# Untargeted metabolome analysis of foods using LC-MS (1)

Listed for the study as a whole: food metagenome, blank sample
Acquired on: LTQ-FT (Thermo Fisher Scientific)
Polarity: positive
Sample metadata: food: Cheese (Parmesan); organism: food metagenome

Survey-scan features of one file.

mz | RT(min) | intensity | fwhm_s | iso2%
772.828 | 43.91 | 3.2e5 | 18 | -
794.584 | 43.99 | 9.2e5 | 19 | -
545.319 | 43.99 | 2.0e5 | 22 | -
563.831 | 44.07 | 1.7e5 | 38 | -
672.378 | 44.30 | 9.2e5 | 13 | -
850.454 | 44.30 | 6.5e5 | 17 | -
676.845 | 44.30 | 5.2e5 | 17 | -
407.239 | 44.30 | 3.5e5 | 54 | -
1050.560 | 44.30 | 2.8e5 | 28 | -
664.271 | 44.30 | 2.7e5 | 31 | -
921.324 | 44.37 | 6.3e5 | 21 | -
921.482 | 44.37 | 5.9e5 | 26 | -
964.818 | 44.37 | 2.7e5 | 35 | -
1010.527 | 44.37 | 2.5e5 | 36 | -
675.750 | 44.37 | 1.8e5 | 35 | -
926.495 | 44.44 | 5.3e5 | 26 | -
926.813 | 44.44 | 4.8e5 | 22 | -
888.630 | 44.51 | 6.7e5 | 28 | -
876.478 | 44.51 | 6.5e5 | 18 | -
876.813 | 44.51 | 4.0e5 | 18 | -
888.460 | 44.58 | 5.9e5 | 18 | -
888.966 | 44.58 | 3.1e5 | 18 | -
924.977 | 44.66 | 7.2e5 | 19 | -
869.456 | 44.66 | 3.4e5 | 22 | -
792.561 | 44.74 | 9.1e5 | 24 | -
792.274 | 44.74 | 8.9e5 | 24 | -
776.125 | 44.74 | 6.9e5 | 19 | -
776.408 | 44.74 | 6.1e5 | 19 | -
775.986 | 44.74 | 5.9e5 | 19 | -
771.629 | 44.82 | 6.0e5 | 24 | -
776.269 | 44.82 | 6.0e5 | 19 | -
675.741 | 44.82 | 1.8e5 | 38 | -
561.194 | 44.90 | 3.5e5 | 60 | -
875.128 | 44.90 | 1.9e5 | 46 | -
1021.563 | 45.06 | 8.7e5 | 28 | -
849.304 | 45.14 | 8.4e5 | 14 | -
811.444 | 45.14 | 3.6e5 | 15 | -
886.493 | 45.22 | 7.6e5 | 28 | -
887.663 | 45.22 | 7.3e5 | 19 | -
929.992 | 45.29 | 7.2e5 | 28 | -
679.915 | 45.29 | 4.6e5 | 23 | -
764.969 | 45.37 | 5.9e5 | 18 | -
925.007 | 45.45 | 2.9e5 | 52 | -
987.358 | 45.53 | 9.3e5 | 14 | -
394.588 | 45.53 | 6.2e5 | 33 | -
841.123 | 45.53 | 4.5e5 | 33 | -
520.710 | 45.53 | 4.4e5 | 33 | -
518.838 | 45.53 | 3.5e5 | 47 | -
562.950 | 45.61 | 8.8e5 | 47 | -
370.741 | 45.61 | 8.1e5 | 19 | -
792.559 | 45.61 | 7.5e5 | 19 | -
560.322 | 45.61 | 6.5e5 | 47 | -
747.087 | 45.61 | 5.4e5 | 38 | -
677.017 | 45.61 | 5.2e5 | 43 | -
674.479 | 45.61 | 4.3e5 | 33 | -
560.758 | 45.61 | 4.2e5 | 72 | -
797.277 | 45.61 | 4.2e5 | 52 | -
1124.079 | 45.61 | 4.2e5 | 43 | -
562.070 | 45.61 | 4.1e5 | 38 | -
839.166 | 45.61 | 2.8e5 | 29 | -
750.204 | 45.69 | 6.9e5 | 67 | -
675.749 | 45.69 | 3.0e5 | 43 | -
1027.149 | 45.77 | 7.7e5 | 24 | -
950.696 | 45.77 | 6.6e5 | 24 | -
864.497 | 45.77 | 4.9e5 | 14 | -
943.826 | 45.77 | 4.2e5 | 24 | -
905.830 | 45.85 | 7.7e5 | 29 | -
1078.093 | 45.85 | 6.7e5 | 19 | -
581.321 | 45.93 | 8.8e5 | 20 | -
935.214 | 46.09 | 8.7e5 | 20 | -
657.398 | 46.09 | 7.2e5 | 20 | -
701.410 | 46.09 | 5.2e5 | 24 | -
763.427 | 46.34 | 7.3e5 | 15 | -
998.533 | 46.43 | 5.9e5 | 15 | -
520.712 | 46.43 | 4.4e5 | 67 | -
394.581 | 46.43 | 4.3e5 | 49 | -
956.517 | 46.59 | 6.5e5 | 28 | -
677.367 | 46.75 | 8.3e5 | 23 | -
846.065 | 46.83 | 5.3e5 | 62 | -
475.208 | 46.89 | 5.7e5 | 18 | -
1124.134 | 46.89 | 5.1e5 | 59 | -
562.072 | 46.97 | 3.8e5 | 32 | -
967.410 | 47.05 | 6.7e5 | 67 | -
789.169 | 47.05 | 5.3e5 | 28 | -
924.749 | 47.05 | 5.2e5 | 19 | -
560.317 | 47.05 | 5.2e5 | 47 | -
959.682 | 47.36 | 7.7e5 | 81 | -
677.023 | 47.43 | 5.4e5 | 99 | -
546.276 | 47.77 | 6.3e5 | 18 | -
947.735 | 48.02 | 8.7e5 | 36 | -
1124.116 | 48.08 | 8.2e5 | 22 | -
750.200 | 48.08 | 7.7e5 | 122 | -
677.015 | 48.13 | 7.2e5 | 61 | -
674.480 | 48.13 | 6.2e5 | 70 | -
789.184 | 48.22 | 9.3e5 | 51 | -
560.322 | 48.22 | 8.8e5 | 109 | -
520.460 | 48.22 | 4.5e5 | 55 | -
1127.611 | 48.30 | 6.6e5 | 65 | -
562.069 | 48.30 | 6.0e5 | 66 | -
615.790 | 48.30 | 4.7e5 | 43 | -
612.643 | 48.38 | 9.3e5 | 61 | -
847.055 | 48.38 | 6.3e5 | 38 | -
675.743 | 48.38 | 5.5e5 | 39 | -
520.710 | 48.38 | 5.1e5 | 69 | -
925.521 | 48.79 | 8.9e5 | 19 | -
516.972 | 48.79 | 2.2e5 | 28 | -
911.489 | 49.11 | 9.2e5 | 19 | -
911.688 | 49.11 | 8.2e5 | 19 | -
936.013 | 49.26 | 6.4e5 | 19 | -
962.245 | 49.26 | 4.1e5 | 39 | -
1247.677 | 49.26 | 3.1e5 | 22 | -
1246.357 | 49.26 | 2.5e5 | 23 | -
789.917 | 49.32 | 7.8e5 | 14 | -
959.274 | 49.32 | 7.3e5 | 19 | -
1279.038 | 49.32 | 6.4e5 | 28 | -
1059.808 | 49.32 | 6.3e5 | 20 | -
848.649 | 49.32 | 3.6e5 | 23 | -
876.463 | 49.37 | 6.4e5 | 14 | -
838.134 | 49.49 | 4.4e5 | 15 | -
822.446 | 49.55 | 6.4e5 | 15 | -
588.377 | 49.55 | 4.0e5 | 17 | -
778.094 | 49.61 | 2.3e5 | 21 | -
809.130 | 49.70 | 2.8e5 | 21 | -
1124.102 | 49.77 | 7.6e5 | 36 | -
953.486 | 49.77 | 3.3e5 | 29 | -
966.125 | 49.77 | 1.9e5 | 23 | -
1097.947 | 49.84 | 4.7e5 | 14 | -
1124.837 | 49.84 | 2.6e5 | 23 | -
942.257 | 49.84 | 2.3e5 | 19 | -
1138.591 | 49.84 | 1.6e5 | 29 | -
1027.557 | 49.92 | 4.5e5 | 19 | -
1167.632 | 49.92 | 3.4e5 | 18 | -
1027.805 | 50.00 | 5.0e5 | 19 | -
1097.645 | 50.00 | 4.7e5 | 24 | -
1295.375 | 50.00 | 2.9e5 | 44 | -
1294.706 | 50.08 | 8.8e5 | 20 | -
920.682 | 50.08 | 2.6e5 | 30 | -
520.334 | 50.08 | 1.9e5 | 39 | -
520.461 | 50.08 | 1.8e5 | 63 | -
561.191 | 50.17 | 6.0e5 | 30 | -
750.203 | 50.17 | 5.5e5 | 39 | -
935.269 | 50.17 | 5.4e5 | 39 | -
748.633 | 50.17 | 5.4e5 | 20 | -
959.681 | 50.17 | 5.2e5 | 44 | -
563.833 | 50.17 | 4.3e5 | 39 | -
612.642 | 50.17 | 4.1e5 | 20 | -
677.019 | 50.17 | 3.9e5 | 39 | -
518.831 | 50.17 | 2.9e5 | 30 | -
562.068 | 50.17 | 2.8e5 | 30 | -
615.790 | 50.17 | 2.5e5 | 48 | -
517.346 | 50.17 | 2.2e5 | 39 | -
740.418 | 50.25 | 2.3e5 | 34 | -
1109.609 | 50.33 | 1.8e5 | 15 | -
731.891 | 50.50 | 9.4e5 | 19 | -
685.429 | 50.57 | 5.0e5 | 24 | -
1045.079 | 50.57 | 3.9e5 | 19 | -
979.062 | 50.57 | 3.1e5 | 19 | -
1111.603 | 50.65 | 7.0e5 | 19 | -
792.463 | 50.65 | 6.4e5 | 24 | -
1361.726 | 50.65 | 5.8e5 | 34 | -
1045.335 | 50.65 | 4.5e5 | 19 | -
785.940 | 50.65 | 4.5e5 | 19 | -
556.306 | 50.65 | 4.4e5 | 19 | -
1030.782 | 50.65 | 3.1e5 | 24 | -
562.950 | 50.65 | 2.5e5 | 58 | -
614.737 | 50.65 | 2.4e5 | 38 | -
995.796 | 50.73 | 8.7e5 | 24 | -
1078.601 | 50.73 | 6.8e5 | 24 | -
994.792 | 50.73 | 5.4e5 | 19 | -
1327.374 | 50.73 | 5.0e5 | 34 | -
1104.112 | 50.73 | 3.0e5 | 19 | -
613.782 | 50.73 | 2.6e5 | 34 | -
607.910 | 50.73 | 1.9e5 | 34 | -
394.579 | 50.73 | 1.5e5 | 49 | -
1021.564 | 50.73 | 1.5e5 | 24 | -
1235.347 | 50.81 | 4.0e5 | 19 | -
997.198 | 50.81 | 2.6e5 | 24 | -
850.874 | 50.81 | 2.4e5 | 49 | -
709.394 | 50.81 | 2.3e5 | 58 | -
873.516 | 50.81 | 2.3e5 | 20 | -
1010.553 | 50.81 | 1.2e5 | 28 | -
770.711 | 50.81 | 7.7e4 | 24 | -
484.794 | 50.89 | 7.5e5 | 14 | -
1005.548 | 50.89 | 6.2e5 | 25 | -
850.468 | 50.89 | 2.3e5 | 48 | -
1128.885 | 50.89 | 2.2e5 | 24 | -
608.053 | 50.89 | 1.8e5 | 19 | -
990.561 | 50.97 | 3.7e5 | 19 | -
1066.569 | 50.97 | 2.3e5 | 40 | -
692.051 | 50.97 | 1.7e5 | 24 | -
708.726 | 50.97 | 1.6e5 | 34 | -
607.767 | 50.97 | 1.2e5 | 44 | -
1095.115 | 51.05 | 4.5e5 | 20 | -
709.059 | 51.05 | 3.6e5 | 64 | -
708.894 | 51.05 | 3.0e5 | 40 | -
996.555 | 51.14 | 3.2e5 | 25 | -
851.076 | 51.14 | 1.3e5 | 35 | -
922.045 | 51.22 | 8.3e5 | 25 | -
337.176 | 51.22 | 3.0e5 | 35 | -
726.906 | 51.22 | 2.8e5 | 20 | -
850.671 | 51.22 | 2.2e5 | 45 | -
725.388 | 51.22 | 5.6e4 | 30 | -
1077.580 | 51.30 | 8.1e5 | 30 | -
1076.909 | 51.30 | 5.4e5 | 20 | -
1034.316 | 51.30 | 3.9e5 | 20 | -
615.028 | 51.30 | 3.3e5 | 25 | -
1034.062 | 51.30 | 3.2e5 | 20 | -
692.217 | 51.30 | 1.6e5 | 63 | -
789.149 | 51.30 | 1.4e5 | 60 | -
735.892 | 51.39 | 8.6e5 | 20 | -
1472.295 | 51.39 | 6.7e5 | 15 | -
1093.588 | 51.39 | 3.6e5 | 20 | -
747.081 | 51.39 | 1.4e5 | 94 | -
520.715 | 51.39 | 8.9e4 | 35 | -
830.253 | 51.39 | 8.0e4 | 35 | -
1017.303 | 51.47 | 2.1e5 | 20 | -
1288.697 | 51.47 | 1.4e5 | 45 | -
792.769 | 51.47 | 1.1e5 | 35 | -
853.802 | 51.55 | 9.3e5 | 25 | -
1280.204 | 51.55 | 7.8e5 | 25 | -
668.899 | 51.55 | 5.3e5 | 20 | -
1187.148 | 51.55 | 4.3e5 | 30 | -
791.768 | 51.55 | 4.0e5 | 25 | -
775.785 | 51.72 | 8.9e5 | 20 | -
867.537 | 51.72 | 6.0e5 | 24 | -
1336.767 | 51.72 | 3.1e5 | 30 | -
792.951 | 51.80 | 8.6e5 | 19 | -
1327.739 | 51.80 | 6.8e5 | 19 | -
855.472 | 51.80 | 2.1e5 | 30 | -
785.744 | 51.88 | 1.7e5 | 20 | -
967.421 | 51.88 | 1.5e5 | 44 | -
847.064 | 51.88 | 1.2e5 | 34 | -
1169.643 | 51.96 | 3.3e5 | 25 | -
937.528 | 51.96 | 2.3e5 | 25 | -
1178.122 | 51.96 | 9.6e4 | 25 | -
1130.629 | 52.05 | 5.1e5 | 25 | -
869.552 | 52.05 | 3.7e5 | 20 | -
753.756 | 52.05 | 3.2e5 | 30 | -
790.736 | 52.05 | 2.3e5 | 40 | -
1223.179 | 52.13 | 5.8e5 | 25 | -
815.787 | 52.13 | 4.3e5 | 25 | -
1232.204 | 52.13 | 2.8e5 | 25 | -
774.908 | 52.13 | 1.4e5 | 20 | -
1198.654 | 52.21 | 5.3e5 | 30 | -
909.189 | 52.21 | 4.2e5 | 20 | -
908.520 | 52.21 | 3.4e5 | 30 | -
647.010 | 52.29 | 8.5e5 | 20 | -
1226.141 | 52.29 | 2.8e5 | 15 | -
621.808 | 52.29 | 2.2e5 | 20 | -
1066.573 | 52.29 | 1.5e5 | 15 | -
966.535 | 52.38 | 2.7e5 | 20 | -
330.134 | 52.54 | 7.7e5 | 30 | -
866.513 | 52.54 | 2.3e5 | 20 | -
879.845 | 52.54 | 1.9e5 | 20 | -
748.637 | 52.54 | 9.6e4 | 30 | -
563.831 | 52.54 | 7.6e4 | 30 | -
1167.669 | 52.63 | 4.1e5 | 30 | -
949.273 | 52.63 | 3.0e5 | 20 | -
1128.581 | 52.63 | 1.7e5 | 20 | -
615.794 | 52.63 | 6.9e4 | 64 | -
1265.365 | 52.71 | 8.7e5 | 20 | -
1266.032 | 52.71 | 7.9e5 | 25 | -
1112.617 | 52.71 | 6.4e5 | 35 | -
752.719 | 52.71 | 4.7e5 | 25 | -
1168.173 | 52.71 | 2.6e5 | 30 | -
1120.599 | 52.71 | 1.6e5 | 50 | -
747.394 | 52.71 | 1.3e5 | 25 | -
1139.642 | 52.71 | 1.3e5 | 50 | -
912.993 | 52.79 | 8.2e5 | 20 | -
1149.663 | 52.79 | 7.7e5 | 25 | -
766.778 | 52.79 | 5.1e5 | 25 | -
1236.687 | 52.88 | 5.8e5 | 24 | -
975.872 | 52.88 | 1.2e5 | 20 | -
519.814 | 52.88 | 9.1e4 | 24 | -
709.067 | 52.88 | 5.1e4 | 34 | -
824.791 | 52.96 | 4.9e5 | 29 | -
310.212 | 52.96 | 2.6e5 | 19 | -
1039.637 | 52.96 | 8.5e4 | 24 | -
899.509 | 53.04 | 3.1e5 | 19 | -
1107.614 | 53.04 | 1.3e5 | 23 | -
989.528 | 53.11 | 7.9e5 | 18 | -
684.705 | 53.11 | 7.1e5 | 18 | -
1060.248 | 53.11 | 3.2e5 | 28 | -
742.647 | 53.11 | 1.3e5 | 18 | -
1099.587 | 53.11 | 1.3e5 | 24 | -
1064.331 | 53.19 | 5.6e5 | 33 | -
1109.610 | 53.19 | 2.5e5 | 28 | -
503.772 | 53.27 | 4.0e5 | 19 | -
817.999 | 53.34 | 7.0e5 | 29 | -
539.993 | 53.34 | 3.0e5 | 23 | -
1017.310 | 53.34 | 1.7e5 | 19 | -
673.213 | 53.34 | 1.2e5 | 33 | -
700.401 | 53.42 | 6.1e5 | 25 | -
786.470 | 53.42 | 5.7e5 | 19 | -
713.130 | 53.42 | 4.3e5 | 19 | -
713.384 | 53.42 | 4.0e5 | 19 | -
950.843 | 53.42 | 2.8e5 | 19 | -
843.092 | 53.42 | 2.6e5 | 39 | -
709.387 | 53.42 | 2.5e5 | 15 | -
1104.141 | 53.42 | 2.2e5 | 30 | -
976.562 | 53.42 | 2.0e5 | 29 | -
612.645 | 53.42 | 1.8e5 | 39 | -
562.071 | 53.42 | 1.8e5 | 30 | -
750.204 | 53.42 | 1.7e5 | 33 | -
708.885 | 53.42 | 1.6e5 | 29 | -
516.970 | 53.42 | 1.6e5 | 45 | -
519.211 | 53.42 | 1.5e5 | 39 | -
561.194 | 53.42 | 1.3e5 | 39 | -
971.026 | 53.42 | 1.3e5 | 25 | -
959.677 | 53.42 | 1.3e5 | 50 | -
747.081 | 53.42 | 1.1e5 | 39 | -
1124.124 | 53.42 | 1.0e5 | 53 | -
518.459 | 53.42 | 9.7e4 | 34 | -
1032.246 | 53.42 | 7.7e4 | 33 | -
1076.592 | 53.50 | 6.5e5 | 20 | -
728.762 | 53.50 | 5.9e5 | 25 | -
950.502 | 53.50 | 3.6e5 | 25 | -
1101.153 | 53.50 | 3.5e5 | 25 | -
1408.799 | 53.50 | 1.9e5 | 25 | -
964.822 | 53.50 | 1.9e5 | 43 | -
517.715 | 53.50 | 1.4e5 | 48 | -
944.863 | 53.50 | 7.1e4 | 45 | -
883.567 | 53.59 | 5.8e5 | 43 | 19
787.115 | 53.59 | 1.6e5 | 25 | -
518.834 | 53.59 | 9.2e4 | 118 | -
166.086 | 53.68 | 4.0e4 | 222 | -
760.742 | 53.76 | 8.2e5 | 20 | -
1280.708 | 53.76 | 5.6e5 | 26 | -
264.126 | 53.76 | 5.4e5 | 33 | -
1287.051 | 53.76 | 4.0e5 | 22 | -
1286.716 | 53.76 | 3.7e5 | 20 | -
317.207 | 53.76 | 3.1e5 | 31 | -
1067.834 | 53.76 | 2.5e5 | 20 | -
1044.558 | 53.76 | 2.4e5 | 15 | -
1067.580 | 53.76 | 2.3e5 | 20 | -
652.867 | 53.76 | 2.0e5 | 15 | -
1287.383 | 53.84 | 3.3e5 | 22 | -
961.024 | 53.84 | 2.3e5 | 22 | -
961.278 | 53.84 | 2.2e5 | 26 | -
1283.016 | 53.84 | 1.8e5 | 22 | -
1045.317 | 53.84 | 1.3e5 | 20 | -
1045.819 | 53.84 | 7.3e4 | 20 | -
882.976 | 54.02 | 2.0e5 | 20 | -
324.207 | 54.02 | 3.1e4 | 24 | -
868.979 | 54.05 | 7.1e5 | 14 | -
877.493 | 54.05 | 1.8e5 | 14 | -
723.103 | 54.05 | 7.7e4 | 28 | -
853.974 | 54.05 | 6.6e4 | 28 | -
1122.373 | 54.05 | 6.5e4 | 39 | -
1017.053 | 54.11 | 6.9e4 | 22 | -
1353.761 | 54.17 | 4.6e5 | 21 | -
1011.307 | 54.17 | 3.1e5 | 21 | -
1011.056 | 54.17 | 3.0e5 | 21 | -
1020.532 | 54.17 | 2.9e5 | 18 | -
1016.541 | 54.17 | 1.6e5 | 22 | -
1016.293 | 54.17 | 1.2e5 | 15 | -
670.868 | 54.17 | 8.3e4 | 15 | -
805.644 | 54.17 | 5.6e4 | 15 | -
1016.054 | 54.17 | 4.8e4 | 36 | -
1313.392 | 54.22 | 4.8e5 | 19 | -
1313.069 | 54.22 | 4.2e5 | 19 | -
1355.069 | 54.22 | 2.3e5 | 21 | -
1020.779 | 54.22 | 1.9e5 | 21 | -
1319.377 | 54.22 | 1.8e5 | 24 | -
1020.022 | 54.22 | 1.2e5 | 15 | -
985.295 | 54.30 | 5.2e5 | 22 | -
985.800 | 54.30 | 2.7e5 | 22 | -
984.791 | 54.30 | 2.3e5 | 22 | -
843.265 | 54.30 | 2.5e4 | 44 | -
985.046 | 54.36 | 4.1e5 | 19 | -
1313.727 | 54.36 | 3.9e5 | 22 | -
1269.042 | 54.36 | 3.1e5 | 21 | -
952.283 | 54.36 | 3.0e5 | 21 | -
953.030 | 54.36 | 1.8e5 | 21 | -
1328.047 | 54.42 | 5.9e5 | 26 | -
1328.376 | 54.42 | 3.7e5 | 21 | -
952.532 | 54.42 | 3.7e5 | 31 | -
873.475 | 54.42 | 2.0e5 | 26 | -
1327.727 | 54.49 | 7.6e5 | 21 | -
996.045 | 54.49 | 6.1e5 | 21 | -
1327.414 | 54.49 | 5.3e5 | 21 | -
900.413 | 54.49 | 4.5e5 | 23 | -
895.458 | 54.49 | 4.4e5 | 23 | -
995.792 | 54.49 | 4.2e5 | 21 | -
264.126 | 54.49 | 3.4e5 | 31 | -
996.547 | 54.49 | 2.8e5 | 21 | -
995.541 | 54.49 | 2.7e5 | 21 | -
1009.526 | 54.49 | 1.3e5 | 23 | -
855.960 | 54.57 | 5.0e5 | 24 | -
917.553 | 54.57 | 3.0e5 | 24 | -
978.203 | 54.57 | 1.6e5 | 20 | -
843.097 | 54.57 | 1.4e5 | 77 | -
1241.683 | 54.57 | 7.5e4 | 20 | -
1271.034 | 54.57 | 5.2e4 | 32 | -
728.408 | 54.66 | 4.2e5 | 20 | -
950.504 | 54.66 | 4.0e5 | 20 | -
976.216 | 54.66 | 3.4e5 | 20 | -
728.657 | 54.66 | 3.3e5 | 20 | -
1486.797 | 54.66 | 3.3e5 | 20 | -
657.343 | 54.66 | 2.8e5 | 20 | -
